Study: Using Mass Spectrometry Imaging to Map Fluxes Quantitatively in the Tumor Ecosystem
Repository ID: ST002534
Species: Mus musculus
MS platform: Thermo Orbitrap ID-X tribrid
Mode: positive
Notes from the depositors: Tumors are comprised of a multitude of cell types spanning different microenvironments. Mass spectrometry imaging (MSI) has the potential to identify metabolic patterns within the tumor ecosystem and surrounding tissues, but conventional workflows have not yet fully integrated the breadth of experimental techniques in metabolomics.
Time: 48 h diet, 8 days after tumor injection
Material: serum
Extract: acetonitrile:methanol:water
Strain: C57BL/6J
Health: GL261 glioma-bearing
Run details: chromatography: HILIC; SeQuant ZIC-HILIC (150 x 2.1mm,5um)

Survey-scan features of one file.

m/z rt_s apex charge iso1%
155.107 207 2.6e4 - -
663.454 207 2.6e4 - -
147.076 207 2.4e4 - -
336.202 207 2.3e4 - -
410.238 207 2.1e4 - -
327.062 207 2.1e4 - -
89.042 207 2.1e4 - -
371.265 207 2.1e4 - -
334.186 207 2.0e4 - -
408.223 207 2.0e4 - -
202.144 207 2.0e4 - -
531.408 207 1.9e4 - -
193.090 207 1.8e4 - -
380.228 207 1.7e4 - -
478.061 207 1.5e4 - -
399.088 207 1.5e4 - -
326.844 207 1.4e4 - -
272.295 207 1.4e4 - -
466.265 207 1.3e4 - -
378.212 207 1.3e4 - -
127.075 207 1.2e4 - -
149.132 207 1.2e4 - -
376.233 207 1.2e4 - -
420.332 207 1.2e4 - -
198.112 207 1.1e4 - -
157.086 207 1.1e4 - -
372.249 207 1.1e4 - -
209.154 207 1.1e4 - -
574.270 210 9.7e4 - -
302.125 210 9.2e4 1 16
190.107 210 8.2e4 - -
239.139 210 8.0e4 - -
129.066 210 7.7e4 - -
425.222 210 6.5e4 - -
128.071 210 6.4e4 - -
109.101 210 5.4e4 - -
237.911 210 5.1e4 - -
95.086 210 5.1e4 - -
420.198 210 5.0e4 - -
169.086 210 4.0e4 - -
680.480 210 3.9e4 - -
616.177 210 3.7e4 1 36
178.086 210 3.5e4 - -
115.075 210 3.4e4 - -
470.159 210 3.1e4 - -
318.191 210 3.1e4 - -
151.096 210 3.1e4 - -
125.060 210 2.8e4 - -
153.091 210 2.8e4 - -
92.016 210 2.4e4 - -
425.214 210 2.3e4 - -
392.228 210 2.2e4 - -
181.122 210 2.1e4 - -
573.274 210 2.1e4 - -
227.128 210 2.0e4 - -
139.112 210 1.9e4 - -
414.233 210 1.9e4 - -
488.270 210 1.9e4 - -
165.091 210 1.9e4 - -
432.238 210 1.9e4 - -
454.265 210 1.8e4 - -
257.149 210 1.8e4 - -
372.319 210 1.7e4 - -
303.146 210 1.7e4 - -
163.075 210 1.6e4 - -
186.149 210 1.5e4 - -
182.118 210 1.4e4 - -
209.117 210 1.4e4 - -
402.667 210 1.4e4 - -
193.133 210 1.4e4 - -
398.239 210 1.3e4 - -
156.138 210 1.3e4 - -
135.117 210 1.3e4 - -
98.060 210 1.3e4 - -
148.076 210 1.2e4 - -
131.070 210 1.2e4 - -
237.185 210 1.1e4 - -
482.260 210 1.1e4 - -
79.029 210 9.8e3 - -
452.249 210 9.3e3 - -
366.185 212 1.3e5 - -
194.085 212 8.5e4 - -
166.089 212 7.5e4 - -
259.165 212 5.2e4 - -
166.073 212 5.2e4 - -
166.092 212 5.0e4 - -
111.080 212 4.6e4 - -
122.094 212 4.2e4 - -
120.085 212 4.0e4 - -
99.044 212 3.8e4 - -
111.044 212 3.7e4 - -
121.101 212 3.4e4 - -
200.128 212 2.9e4 - -
166.093 212 2.7e4 - -
157.061 212 2.5e4 - -
404.218 212 2.5e4 - -
298.114 212 2.3e4 - -
444.163 212 1.9e4 - -
364.197 212 1.6e4 - -
228.123 212 1.2e4 - -
168.102 212 1.2e4 - -
185.117 212 1.2e4 - -
348.202 212 1.1e4 - -
403.233 212 9.4e3 - -
206.025 212 8.7e3 - -
93.070 214 1.1e5 - -
548.136 214 8.2e4 - -
95.049 214 6.7e4 - -
105.070 214 5.5e4 - -
167.083 214 5.0e4 - -
405.039 214 4.4e4 - -
246.134 214 3.6e4 - -
269.955 214 3.3e4 - -
121.088 214 2.9e4 - -
77.038 214 2.7e4 - -
94.065 214 2.5e4 - -
125.096 214 2.3e4 - -
547.140 214 2.1e4 - -
139.027 214 1.8e4 - -
107.086 214 1.7e4 - -
396.223 214 1.5e4 - -
79.054 214 1.5e4 - -
189.087 214 1.3e4 - -
167.076 214 1.3e4 - -
436.254 214 1.2e4 - -
128.107 214 1.2e4 - -
177.127 214 1.0e4 - -
166.082 216 1.4e5 - -
107.049 216 1.3e5 - -
331.165 216 9.5e4 1 21
144.081 216 7.3e4 - -
119.073 216 7.2e4 - -
166.081 216 6.3e4 - -
190.086 216 6.2e4 - -
179.024 216 6.0e4 - -
121.078 216 5.2e4 - -
267.957 216 3.9e4 - -
120.086 216 3.3e4 - -
626.114 216 2.6e4 - -
120.088 216 2.5e4 - -
488.249 216 2.2e4 - -
99.055 216 2.1e4 - -
738.522 216 2.0e4 - -
142.065 216 1.7e4 - -
377.174 216 1.3e4 - -
145.979 216 1.3e4 - -
565.566 216 1.3e4 - -
483.017 216 1.1e4 - -
366.320 216 9.6e3 - -
166.083 218 1.3e5 - -
121.966 218 1.1e5 - -
77.073 218 4.9e4 - -
115.087 218 3.3e4 - -
828.532 218 3.1e4 - -
121.065 218 3.1e4 - -
116.037 218 3.1e4 - -
181.022 218 2.9e4 - -
118.067 218 2.8e4 - -
500.249 218 2.3e4 - -
302.244 218 2.1e4 - -
472.254 218 1.9e4 - -
470.239 218 1.6e4 - -
117.057 218 1.6e4 - -
562.286 218 1.5e4 - -
269.035 218 1.5e4 - -
546.291 218 1.2e4 - -
137.071 218 1.1e4 - -
114.057 220 1.7e5 - -
120.075 220 2.1e4 - -
103.056 220 1.9e4 - -
151.148 220 1.7e4 - -
166.077 220 1.6e4 - -
138.066 220 1.5e4 - -
81.053 220 1.3e4 - -
482.239 220 1.1e4 - -
138.055 220 1.1e4 - -
76.077 222 7.0e4 - -
365.316 222 3.6e4 - -
76.078 222 2.2e4 - -
145.097 222 2.0e4 - -
188.068 222 1.9e4 - -
426.212 222 1.6e4 - -
127.050 222 1.3e4 - -
244.064 224 5.9e4 - -
122.093 224 4.7e4 - -
599.980 224 2.2e4 - -
522.002 224 1.6e4 - -
677.957 224 1.6e4 - -
139.087 224 1.3e4 - -
276.180 224 1.1e4 - -
223.169 224 1.1e4 - -
132.081 224 9.7e3 - -
165.102 224 8.7e3 - -
139.050 226 9.2e4 - -
228.098 226 8.5e4 - -
86.060 226 8.0e4 - -
368.425 226 6.3e4 - -
455.189 226 3.4e4 - -
122.101 226 2.0e4 - -
235.121 226 1.7e4 - -
95.024 226 1.6e4 - -
234.118 226 1.5e4 - -
461.209 226 1.4e4 - -
160.097 226 1.1e4 - -
210.134 226 1.1e4 - -
116.064 228 1.7e5 - -
304.300 228 9.3e4 1 25
182.085 228 3.2e4 - -
335.130 228 2.2e4 - -
387.180 228 2.0e4 - -
146.027 228 1.8e4 - -
97.040 228 1.4e4 - -
463.215 228 1.3e4 - -
153.074 228 1.2e4 - -
158.117 228 1.1e4 - -
233.115 228 1.0e4 - -
223.152 228 9.6e3 - -
150.112 231 1.3e5 - -
360.362 231 4.4e4 - -
201.102 231 4.3e4 - -
141.066 231 3.3e4 - -
119.086 231 2.5e4 - -
123.117 231 2.2e4 - -
159.113 231 2.0e4 - -
250.080 231 1.8e4 - -
149.023 231 1.5e4 - -
603.497 231 1.5e4 - -
362.217 231 1.4e4 - -
121.040 231 1.4e4 - -
166.107 231 1.4e4 - -
255.159 231 1.3e4 - -
191.085 231 1.3e4 - -
182.154 231 1.3e4 - -
170.056 231 1.2e4 - -
276.159 231 1.1e4 - -
193.105 231 1.0e4 - -
283.175 231 9.8e3 - -
280.263 231 9.7e3 - -
159.117 231 9.1e3 - -
111.055 233 9.6e4 - -
126.066 233 8.4e4 - -
151.096 233 3.7e4 - -
244.263 233 2.6e4 - -
167.107 233 2.4e4 - -
154.025 233 2.1e4 - -
284.331 233 1.9e4 - -
160.108 233 1.8e4 - -
148.097 233 1.8e4 - -
258.108 233 1.7e4 - -
312.362 233 1.4e4 - -
98.096 233 1.1e4 - -
127.087 233 9.0e3 - -
118.066 235 1.5e5 - -
175.023 235 3.0e4 - -
123.093 235 1.8e4 - -
98.984 235 1.7e4 - -
170.067 235 1.4e4 - -
631.123 237 7.3e4 1 45
118.067 239 6.1e4 - -
118.069 239 3.4e4 - -
204.114 241 1.0e5 - -
173.408 241 5.8e4 - -
102.055 241 3.3e4 - -
156.042 241 2.6e4 - -
321.202 243 1.2e5 1 29
204.112 243 1.2e5 - -
204.132 243 1.2e5 - -
257.147 243 1.1e5 - -
85.029 243 3.9e4 - -
196.064 243 3.9e4 - -
288.192 243 3.7e4 - -
329.174 243 3.1e4 - -
102.091 243 2.6e4 - -
118.092 245 9.3e4 - -
207.127 245 5.8e4 - -
118.098 245 5.5e4 - -
118.077 245 5.2e4 - -
176.139 245 4.6e4 - -
118.164 245 3.8e4 - -
408.149 245 3.6e4 - -
118.008 245 3.1e4 - -
118.043 245 2.1e4 - -
118.119 245 2.1e4 - -
118.113 245 2.1e4 - -
386.167 245 1.5e4 - -
205.131 247 6.9e4 - -
173.410 247 4.4e4 - -
121.094 247 3.8e4 - -
133.098 247 3.0e4 - -
340.394 247 1.9e4 - -
75.010 247 1.2e4 - -
202.078 247 1.1e3 - -
204.134 249 6.0e4 - -
204.136 249 4.9e4 - -
206.141 249 2.4e4 - -
480.176 249 2.0e4 - -
439.353 249 1.5e4 - -
312.061 249 1.2e4 - -
137.041 251 1.6e5 - -
132.098 251 4.4e4 - -
204.104 251 2.3e4 - -
567.178 251 1.1e4 - -
273.101 253 1.7e5 - -
541.182 253 1.6e5 - -
141.059 253 9.3e4 - -
559.150 253 9.2e4 1 37
327.141 253 7.3e4 - -
545.195 253 5.6e4 - -
561.157 253 3.7e4 - -
547.202 253 3.5e4 - -
546.199 253 3.2e4 - -
563.164 253 2.7e4 - -
270.085 253 2.2e4 - -
398.167 253 2.2e4 - -
436.254 253 1.9e4 - -
145.097 253 1.8e4 - -
126.066 253 1.7e4 - -
135.080 253 1.6e4 - -
332.158 253 1.5e4 - -
528.301 253 1.5e4 - -
170.154 253 1.4e4 - -
279.093 253 1.2e4 - -
186.112 255 1.6e5 - -
307.044 255 7.6e4 - -
94.040 255 6.6e4 - -
137.039 255 6.1e4 - -
137.053 255 5.1e4 - -
564.167 255 4.6e4 1 47
137.055 255 4.1e4 - -
562.161 255 4.1e4 - -
295.083 255 3.4e4 - -
392.228 255 2.2e4 - -
405.199 255 2.2e4 - -
372.151 255 2.1e4 - -
373.062 255 1.9e4 - -
794.549 255 1.6e4 - -
209.165 255 1.3e4 - -
420.259 255 1.3e4 - -
268.104 255 1.2e4 - -
168.102 255 1.1e4 - -
603.999 255 8.2e3 - -
296.087 257 9.0e4 - -
294.080 257 5.9e4 - -
477.173 257 5.5e4 - -
111.044 257 3.3e4 - -
403.193 257 1.8e4 - -
230.248 257 1.8e4 - -
146.027 257 1.5e4 - -
255.159 257 1.4e4 - -
213.148 257 1.4e4 - -
156.102 257 1.3e4 - -
138.066 257 1.1e4 - -
352.197 257 9.2e3 - -
130.086 260 1.7e5 - -
400.183 260 9.3e4 1 30
129.066 260 6.1e4 - -
174.112 260 4.4e4 - -
218.139 260 3.2e4 - -
269.247 260 2.2e4 - -
147.076 260 1.8e4 - -
466.264 260 1.8e4 - -
132.138 260 1.3e4 - -
170.056 260 1.3e4 - -
531.408 260 1.2e4 - -
537.535 260 1.2e4 - -
610.184 260 1.0e4 - -
182.117 260 9.4e3 - -
192.065 262 1.5e5 1 10
94.065 262 1.5e5 - -
146.060 262 9.5e4 - -
84.081 262 4.5e4 - -
86.098 262 4.4e4 - -
372.037 262 3.9e4 - -
370.233 262 1.6e4 - -
252.144 262 1.5e4 - -
149.023 262 1.4e4 - -
142.086 262 1.3e4 - -
334.186 262 1.2e4 - -
212.164 262 1.2e4 - -
99.080 262 1.0e4 - -
246.133 262 1.0e4 - -
149.060 262 9.2e3 - -
376.233 262 8.1e3 - -
132.105 264 9.8e4 - -
136.076 264 5.7e4 - -
783.248 264 4.3e4 1 52
210.079 264 3.9e4 - -
174.055 264 2.4e4 - -
157.097 264 2.3e4 - -
747.272 264 2.1e4 - -
374.035 264 1.9e4 - -
120.044 264 1.9e4 - -
87.093 264 1.7e4 - -
100.051 264 1.5e4 - -
663.453 264 1.5e4 - -
92.016 264 1.4e4 - -
173.117 264 1.4e4 - -
432.238 264 1.3e4 - -
132.109 264 1.3e4 - -
226.144 264 1.2e4 - -
